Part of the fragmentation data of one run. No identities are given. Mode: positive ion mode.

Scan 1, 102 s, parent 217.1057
183.103(100.0%) 144.083(33.1%) 201.114(22.2%) 155.105(19.8%) 200.115(16.1%) 199.103(15.2%) 111.080(12.6%) 181.087(10.8%) 139.072(9.5%) 145.085(9.4%) 112.077(9.2%) 193.037(9.2%) 83.052(8.6%) 141.048(7.7%) 165.127(7.3%) 138.088(7.1%) 184.105(6.9%) 115.037(6.6%)

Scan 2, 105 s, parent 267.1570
267.156(100.0%) 105.031(12.1%) 107.052(11.5%) 115.078(10.3%) 251.161(10.3%) 95.059(9.2%) 109.067(9.0%) 129.056(8.6%) 188.123(8.5%) 265.195(8.4%) 206.995(8.0%) 251.191(8.0%) 149.132(6.6%) 225.067(6.6%) 95.083(6.2%) 99.043(6.2%) 141.060(6.1%) 239.090(5.4%)

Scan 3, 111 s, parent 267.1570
267.158(100.0%) 209.121(17.5%) 175.090(14.1%) 85.065(13.5%) 99.044(10.8%) 251.191(10.6%) 195.021(10.4%) 169.122(9.7%) 115.092(8.9%) 247.123(8.9%) 193.007(8.8%) 109.064(8.3%) 139.076(8.3%) 257.031(8.2%) 177.090(7.8%) 220.091(7.8%) 141.121(7.7%) 137.095(7.0%)

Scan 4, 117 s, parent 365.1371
365.134(100.0%) 321.122(13.3%) 185.081(10.7%) 349.259(10.0%) 363.186(10.0%) 183.101(9.6%) 167.075(8.7%) 299.076(8.7%) 303.136(8.6%) 363.135(8.2%) 323.170(7.8%) 241.042(7.7%) 263.095(7.7%) 283.105(7.4%) 233.031(6.9%) 223.098(6.8%) 322.066(6.6%) 182.084(6.5%)

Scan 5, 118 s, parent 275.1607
257.148(100.0%) 130.047(67.2%) 111.080(60.7%) 162.039(35.9%) 101.073(32.5%) 258.154(23.8%) 223.130(21.4%) 129.066(21.3%) 184.064(21.3%) 202.087(20.1%) 128.105(18.4%) 257.092(18.2%) 134.075(16.2%) 241.143(15.5%) 147.079(14.3%) 259.118(14.0%) 197.117(13.5%) 188.069(13.2%)

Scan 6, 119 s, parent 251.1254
251.127(100.0%) 117.090(40.3%) 98.979(26.3%) 174.990(22.4%) 159.070(19.6%) 233.147(18.9%) 235.153(18.9%) 143.109(16.3%) 241.045(16.2%) 209.029(15.9%) 214.929(14.9%) 185.080(13.7%) 147.081(12.1%) 235.122(12.1%) 240.049(12.1%) 101.057(11.5%) 179.074(10.8%) 219.111(10.8%)

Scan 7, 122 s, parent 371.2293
371.233(100.0%) 133.087(37.9%) 89.061(28.9%) 221.142(23.0%) 369.199(20.6%) 183.094(17.3%) 203.032(17.2%) 211.097(17.1%) 181.083(17.0%) 259.051(13.0%) 212.088(12.4%) 168.076(12.1%) 289.177(12.0%) 209.114(11.4%) 354.205(11.3%) 170.141(11.1%) 337.198(10.8%) 211.057(10.7%)

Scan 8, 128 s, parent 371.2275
371.230(100.0%) 133.087(57.6%) 177.113(22.1%) 89.063(15.4%) 353.062(14.1%) 369.109(9.2%) 369.202(8.3%) 155.105(8.2%) 283.236(7.3%) 129.102(7.1%) 249.150(7.0%) 323.126(6.8%) 283.169(6.7%) 90.067(6.5%) 297.093(6.5%) 351.164(6.5%) 239.030(6.2%) 202.161(6.2%)

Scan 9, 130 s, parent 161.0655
161.064(100.0%) 143.071(36.7%) 139.053(18.0%) 124.834(13.8%) 131.969(11.9%) 148.054(11.0%) 125.059(10.5%) 116.005(10.3%) 138.990(9.9%) 97.992(9.5%) 142.077(8.3%) 140.042(7.8%) 97.067(7.6%) 143.108(7.5%) 142.120(6.8%) 143.994(6.5%) 148.992(6.0%) 114.125(5.9%)

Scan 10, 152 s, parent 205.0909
205.090(100.0%) 183.076(36.6%) 187.096(19.2%) 189.048(10.9%) 171.094(9.3%) 161.060(8.2%) 95.084(7.2%) 137.091(6.9%) 169.162(6.4%) 170.129(6.4%) 187.138(5.8%) 179.107(5.3%) 87.046(4.8%) 123.082(4.8%) 159.099(4.8%) 168.063(4.8%) 169.084(4.8%) 187.072(4.1%)

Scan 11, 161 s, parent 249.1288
231.123(100.0%) 213.112(78.0%) 227.104(42.8%) 195.102(24.8%) 214.113(21.8%) 167.106(17.2%) 175.100(17.1%) 185.116(13.4%) 207.054(12.8%) 157.085(12.7%) 121.102(9.9%) 109.099(9.2%) 149.096(8.9%) 190.099(8.0%) 196.077(7.7%) 232.127(7.7%) 189.095(7.7%) 183.079(7.6%)

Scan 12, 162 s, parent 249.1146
249.113(100.0%) 231.124(30.2%) 213.112(23.7%) 175.098(15.1%) 159.079(6.6%) 167.104(6.3%) 227.102(6.1%) 187.077(5.4%) 204.077(5.4%) 215.129(5.0%) 157.085(4.8%) 195.101(4.6%) 232.126(4.6%) 219.103(4.4%) 173.059(4.2%) 214.117(4.1%) 121.100(3.8%) 185.117(3.8%)

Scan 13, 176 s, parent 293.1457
293.144(100.0%) 181.051(16.7%) 271.135(15.8%) 89.059(13.2%) 291.117(13.2%) 207.054(11.8%) 218.093(9.6%) 277.098(9.5%) 85.026(9.3%) 227.103(9.2%) 160.061(8.7%) 139.054(8.2%) 237.094(8.0%) 123.042(7.9%) 191.107(7.7%) 210.118(7.6%) 144.074(7.5%) 136.059(7.0%)

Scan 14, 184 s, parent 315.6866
149.060(100.0%) 89.059(26.1%) 133.086(21.1%) 177.112(18.6%) 188.102(14.0%) 150.063(13.9%) 105.034(11.3%) 107.048(7.8%) 233.070(7.5%) 229.145(7.3%) 270.200(6.4%) 193.125(6.1%) 249.118(5.5%) 281.171(5.5%) 211.075(5.2%) 189.050(5.0%) 207.052(4.8%) 299.146(4.7%)

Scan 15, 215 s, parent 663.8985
133.086(100.0%) 89.059(56.3%) 663.894(52.0%) 351.211(44.0%) 177.113(35.4%) 323.145(31.5%) 655.378(25.0%) 283.172(23.4%) 437.230(22.6%) 655.888(22.6%) 335.181(18.7%) 239.141(17.3%) 221.136(16.2%) 419.234(16.0%) 349.173(15.1%) 415.254(15.1%) 525.294(14.5%) 327.200(14.0%)

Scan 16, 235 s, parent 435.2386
435.237(100.0%) 433.222(33.4%) 205.085(20.9%) 265.107(16.2%) 433.255(15.1%) 167.070(14.7%) 235.105(13.3%) 173.058(11.7%) 401.160(11.2%) 417.260(9.3%) 419.173(8.5%) 190.127(8.3%) 245.143(7.9%) 217.118(7.5%) 377.224(6.7%) 308.171(6.6%) 433.305(6.5%) 189.110(6.3%)

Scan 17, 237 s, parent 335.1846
335.182(100.0%) 333.168(4.4%) 317.219(2.6%) 120.080(2.3%) 149.064(2.3%) 147.118(2.2%) 333.210(2.0%) 158.060(2.0%) 143.105(2.0%) 277.143(2.0%) 319.281(2.0%) 319.183(1.9%) 205.172(1.9%) 167.077(1.8%) 175.146(1.8%) 288.206(1.7%) 135.870(1.7%) 245.107(1.6%)

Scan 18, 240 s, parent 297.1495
297.151(100.0%) 279.137(45.8%) 237.092(42.8%) 295.148(23.4%) 223.075(20.5%) 263.165(19.1%) 295.194(15.1%) 211.073(14.5%) 238.096(10.3%) 167.108(9.1%) 209.115(8.6%) 295.122(8.6%) 251.109(8.3%) 137.095(8.0%) 111.083(7.9%) 185.128(7.8%) 161.094(7.7%) 195.080(7.5%)

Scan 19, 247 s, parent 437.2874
437.287(100.0%) 435.235(15.7%) 435.264(9.6%) 417.247(4.3%) 418.254(3.3%) 155.108(3.0%) 167.070(2.8%) 419.282(2.3%) 321.170(2.3%) 420.294(2.0%) 275.149(1.9%) 124.040(1.9%) 335.184(1.7%) 319.199(1.7%) 275.125(1.7%) 174.122(1.5%) 421.248(1.5%) 168.084(1.5%)

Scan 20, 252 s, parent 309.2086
309.210(100.0%) 291.202(90.4%) 275.200(87.2%) 223.131(76.3%) 273.168(55.6%) 175.132(51.9%) 293.207(50.7%) 190.103(43.6%) 151.112(40.1%) 165.128(37.9%) 257.191(36.9%) 307.193(35.2%) 125.094(34.2%) 99.081(33.2%) 232.052(33.2%) 149.097(33.0%) 117.089(31.0%) 274.248(31.0%)

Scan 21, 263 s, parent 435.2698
435.271(100.0%) 433.253(21.7%) 433.223(19.2%) 399.234(7.3%) 417.267(7.2%) 137.096(6.8%) 155.105(5.6%) 227.124(5.4%) 417.214(5.2%) 418.280(5.0%) 125.094(4.7%) 402.230(4.6%) 245.138(4.0%) 336.154(3.6%) 296.176(3.6%) 398.172(3.5%) 401.235(3.5%) 251.124(3.4%)

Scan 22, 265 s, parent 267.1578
267.158(100.0%) 249.162(21.9%) 91.054(16.2%) 226.214(14.1%) 117.094(13.5%) 191.103(12.3%) 95.090(12.2%) 107.088(10.2%) 177.208(9.6%) 250.112(9.0%) 207.134(8.7%) 149.134(8.6%) 135.071(8.5%) 186.092(8.4%) 223.168(8.4%) 157.033(8.3%) 189.090(8.3%) 153.097(8.2%)

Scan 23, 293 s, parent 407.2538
407.256(100.0%) 139.050(31.7%) 405.264(5.2%) 157.123(4.2%) 389.235(3.6%) 405.218(3.3%) 387.246(2.9%) 173.119(2.9%) 215.125(2.8%) 251.199(2.8%) 101.057(2.6%) 113.057(2.3%) 95.088(2.3%) 187.113(2.2%) 353.277(2.1%) 273.248(2.0%) 369.227(2.0%) 263.086(2.0%)

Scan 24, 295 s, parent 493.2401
493.241(100.0%) 249.111(29.2%) 305.136(12.9%) 491.288(11.7%) 491.257(9.4%) 267.115(5.7%) 105.073(5.1%) 457.334(4.3%) 181.122(4.3%) 125.094(4.1%) 473.295(4.0%) 227.126(3.9%) 250.112(3.7%) 213.093(3.6%) 99.043(3.5%) 121.106(3.5%) 285.166(3.5%) 143.106(3.4%)

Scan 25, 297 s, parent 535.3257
535.325(100.0%) 184.075(73.6%) 533.311(37.5%) 518.320(32.5%) 533.376(18.5%) 519.327(17.1%) 419.244(11.4%) 499.294(10.1%) 227.121(8.2%) 477.274(8.0%) 501.307(7.0%) 435.284(6.4%) 177.123(6.3%) 155.106(6.2%) 217.128(6.1%) 277.141(6.1%) 211.133(6.0%) 393.229(5.8%)

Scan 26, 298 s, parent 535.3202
535.325(100.0%) 184.072(44.6%) 518.321(43.2%) 533.315(43.2%) 519.323(16.9%) 419.240(12.2%) 227.126(11.9%) 104.106(10.2%) 309.167(9.0%) 173.079(8.6%) 500.312(6.8%) 185.075(6.7%) 95.050(6.4%) 520.349(5.8%) 201.089(5.6%) 515.276(5.4%) 337.111(5.3%) 518.228(5.3%)

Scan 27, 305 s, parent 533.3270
515.322(100.0%) 184.073(65.2%) 387.237(64.2%) 531.363(56.4%) 531.319(52.2%) 373.224(47.3%) 125.096(45.5%) 245.140(40.5%) 143.105(40.3%) 359.243(40.1%) 531.284(36.8%) 516.317(36.1%) 497.311(29.2%) 189.112(27.4%) 356.203(24.2%) 369.235(23.8%) 355.213(22.8%) 517.325(22.3%)

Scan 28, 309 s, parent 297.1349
133.064(100.0%) 280.264(48.1%) 279.196(38.1%) 279.239(35.7%) 263.161(29.9%) 121.100(27.1%) 261.172(26.6%) 163.152(26.2%) 262.223(26.2%) 107.082(24.1%) 281.207(23.1%) 243.208(22.9%) 263.250(22.1%) 263.206(21.2%) 163.111(20.8%) 197.190(19.0%) 164.201(18.6%) 278.243(17.9%)

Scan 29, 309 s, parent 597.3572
597.357(100.0%) 595.342(51.5%) 227.127(11.6%) 409.188(9.2%) 167.065(8.8%) 579.344(7.6%) 293.179(6.6%) 209.139(6.3%) 409.258(6.1%) 149.100(6.0%) 352.216(5.4%) 423.196(5.3%) 578.378(5.2%) 594.333(5.1%) 251.193(4.8%) 339.178(4.7%) 577.348(4.6%) 235.091(4.5%)

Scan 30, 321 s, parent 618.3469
583.313(100.0%) 413.221(84.8%) 227.128(71.3%) 189.111(43.9%) 584.314(33.9%) 618.345(32.0%) 228.132(25.0%) 397.229(24.3%) 171.100(20.9%) 415.234(16.5%) 245.129(15.9%) 601.364(15.4%) 601.331(14.1%) 179.107(13.9%) 598.343(13.8%) 398.226(12.4%) 425.254(12.3%) 123.079(12.1%)

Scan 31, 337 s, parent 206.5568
105.034(100.0%) 105.061(24.6%) 149.095(23.3%) 106.040(22.7%) 179.002(17.4%) 195.044(15.2%) 133.104(12.9%) 196.134(11.6%) 197.014(11.6%) 191.133(11.1%) 188.070(9.8%) 184.004(9.1%) 198.016(8.6%) 190.123(6.9%) 204.052(6.3%)

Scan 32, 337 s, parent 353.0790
353.084(100.0%) 351.215(81.0%) 333.207(26.0%) 351.269(23.4%) 254.157(22.4%) 259.201(21.7%) 238.147(18.6%) 336.254(17.9%) 117.091(17.8%) 291.159(17.1%) 249.156(16.9%) 298.104(16.9%) 309.216(16.7%) 109.107(16.6%) 251.179(15.9%) 290.281(15.9%) 235.189(15.7%) 115.077(15.2%)

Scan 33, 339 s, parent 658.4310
344.315(100.0%) 308.295(58.2%) 345.319(20.3%) 326.305(18.9%) 309.297(14.5%) 278.286(12.5%) 337.107(5.9%) 327.309(5.1%) 306.279(5.1%) 199.166(3.8%) 469.247(3.7%) 415.234(3.5%) 227.128(3.5%) 341.211(3.5%) 346.321(3.2%) 416.234(3.0%) 290.285(2.3%) 291.271(2.3%)

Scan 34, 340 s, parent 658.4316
344.315(100.0%) 308.294(51.4%) 345.319(21.7%) 326.304(20.6%) 309.297(11.8%) 337.104(7.9%) 278.285(7.8%) 639.335(6.9%) 227.127(5.4%) 469.238(4.8%) 338.112(4.5%) 415.240(4.0%) 327.309(3.7%) 339.109(3.7%) 643.423(3.6%) 307.289(3.4%) 288.269(3.2%) 346.323(2.8%)

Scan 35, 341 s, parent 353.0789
353.078(100.0%) 351.215(68.3%) 85.101(34.9%) 351.249(33.5%) 140.037(30.5%) 335.217(28.4%) 337.229(24.6%) 217.121(23.9%) 99.122(22.8%) 296.111(21.5%) 291.195(19.6%) 337.104(19.5%) 101.059(19.1%) 175.111(19.1%) 133.099(18.5%) 235.201(17.7%) 107.083(17.4%) 261.220(17.1%)

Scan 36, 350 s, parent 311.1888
293.211(100.0%) 294.214(27.1%) 85.101(13.6%) 295.231(9.0%) 275.200(7.9%) 169.192(6.9%) 161.010(5.9%) 309.201(4.8%) 113.131(4.5%) 247.205(4.5%) 125.098(3.8%) 127.149(3.6%) 142.999(3.3%) 237.113(3.3%) 309.236(3.2%) 95.086(3.0%) 101.059(3.0%) 291.187(2.9%)

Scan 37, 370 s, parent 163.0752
163.078(100.0%) 105.034(56.1%) 131.056(12.3%) 121.097(10.7%)

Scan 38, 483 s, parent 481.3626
481.362(100.0%) 479.347(11.7%) 463.401(1.6%) 445.336(1.5%) 464.400(1.5%) 325.280(1.4%) 95.086(1.3%) 125.060(1.3%) 362.217(1.2%) 149.130(1.2%) 309.283(1.2%) 478.301(1.0%) 394.292(1.0%) 297.259(0.9%) 399.141(0.9%) 465.348(0.9%) 425.385(0.9%) 165.126(0.9%)

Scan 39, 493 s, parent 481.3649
463.400(100.0%) 481.366(43.1%) 464.402(24.6%) 133.086(17.7%) 239.150(11.1%) 479.354(9.3%) 465.403(5.9%) 177.113(4.9%) 117.091(4.0%) 89.059(3.8%) 173.155(3.4%) 223.131(3.2%) 151.097(2.5%) 313.311(2.3%) 175.141(1.8%) 141.165(1.7%) 233.172(1.7%) 195.124(1.6%)

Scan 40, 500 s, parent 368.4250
368.426(100.0%) 324.324(1.9%) 353.305(1.8%) 366.139(1.6%) 145.102(1.5%) 310.315(1.2%) 81.070(1.0%) 119.089(1.0%) 161.137(1.0%) 93.070(0.9%) 349.256(0.9%) 157.102(0.9%) 362.721(0.8%) 121.111(0.8%) 213.163(0.8%) 287.276(0.8%) 255.208(0.8%) 301.222(0.8%)

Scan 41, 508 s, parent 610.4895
311.294(100.0%) 610.488(33.3%) 312.297(21.4%) 593.465(15.7%) 117.089(5.7%) 594.464(5.2%) 177.113(3.1%) 607.420(3.1%) 175.133(3.0%) 89.060(2.7%) 233.171(2.4%) 608.421(2.4%) 133.092(2.3%) 210.117(1.7%) 313.302(1.6%) 115.072(1.6%) 291.211(1.4%) 595.456(1.3%)

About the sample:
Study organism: Homo sapiens
Acquired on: maXis
Preparation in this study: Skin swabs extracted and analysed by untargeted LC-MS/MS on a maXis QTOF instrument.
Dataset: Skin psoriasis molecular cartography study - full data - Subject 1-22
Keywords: Skin, Psoriasis
Accession: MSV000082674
